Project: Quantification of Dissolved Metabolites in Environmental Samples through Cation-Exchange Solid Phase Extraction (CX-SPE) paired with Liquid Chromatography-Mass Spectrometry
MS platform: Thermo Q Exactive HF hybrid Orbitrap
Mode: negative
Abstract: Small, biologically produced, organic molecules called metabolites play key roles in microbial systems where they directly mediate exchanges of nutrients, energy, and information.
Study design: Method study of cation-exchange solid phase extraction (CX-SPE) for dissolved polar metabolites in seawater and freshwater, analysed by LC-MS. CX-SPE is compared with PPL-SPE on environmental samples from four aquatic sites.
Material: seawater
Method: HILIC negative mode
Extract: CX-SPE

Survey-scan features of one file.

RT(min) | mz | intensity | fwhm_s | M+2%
1.47 | 311.130 | 4.9e4 | 9 | -
1.47 | 249.150 | 4.7e4 | 4 | -
1.47 | 249.077 | 4.5e4 | 7 | -
1.49 | 224.093 | 3.3e5 | 9 | -
1.49 | 187.133 | 2.5e5 | 7 | -
1.49 | 185.154 | 2.5e5 | 9 | -
1.49 | 281.151 | 2.1e5 | 8 | -
1.49 | 237.093 | 1.8e5 | 7 | -
1.49 | 253.054 | 1.7e5 | 7 | -
1.49 | 226.994 | 1.5e5 | 8 | -
1.49 | 289.109 | 1.1e5 | 12 | -
1.49 | 281.082 | 9.1e4 | 6 | -
1.49 | 317.140 | 8.4e4 | 9 | -
1.49 | 219.139 | 7.5e4 | 8 | -
1.49 | 313.109 | 7.1e4 | 10 | -
1.49 | 283.135 | 6.8e4 | 10 | -
1.49 | 287.093 | 6.8e4 | 8 | -
1.49 | 273.077 | 6.8e4 | 12 | -
1.50 | 241.047 | 2.1e5 | 7 | -
1.50 | 257.119 | 1.8e5 | 10 | -
1.50 | 231.103 | 1.6e5 | 18 | -
1.50 | 235.113 | 1.6e5 | 8 | -
1.50 | 241.054 | 1.4e5 | 7 | -
1.50 | 267.103 | 1.3e5 | 7 | -
1.50 | 286.039 | 1.2e5 | 6 | -
1.50 | 238.132 | 1.1e5 | 7 | -
1.50 | 233.082 | 1.0e5 | 8 | -
1.50 | 285.114 | 9.9e4 | 16 | -
1.50 | 289.054 | 9.8e4 | 7 | -
1.50 | 281.119 | 9.5e4 | 8 | -
1.50 | 333.156 | 8.7e4 | 3 | -
1.50 | 301.109 | 8.3e4 | 10 | -
1.50 | 224.020 | 7.3e4 | 9 | -
1.50 | 221.045 | 6.5e4 | 5 | -
1.50 | 225.016 | 6.3e4 | 5 | -
1.50 | 295.098 | 5.8e4 | 9 | -
1.50 | 289.145 | 5.2e4 | 6 | -
1.50 | 243.139 | 4.5e4 | 5 | -
1.52 | 273.114 | 1.1e5 | 17 | -
1.52 | 329.050 | 9.6e4 | 6 | -
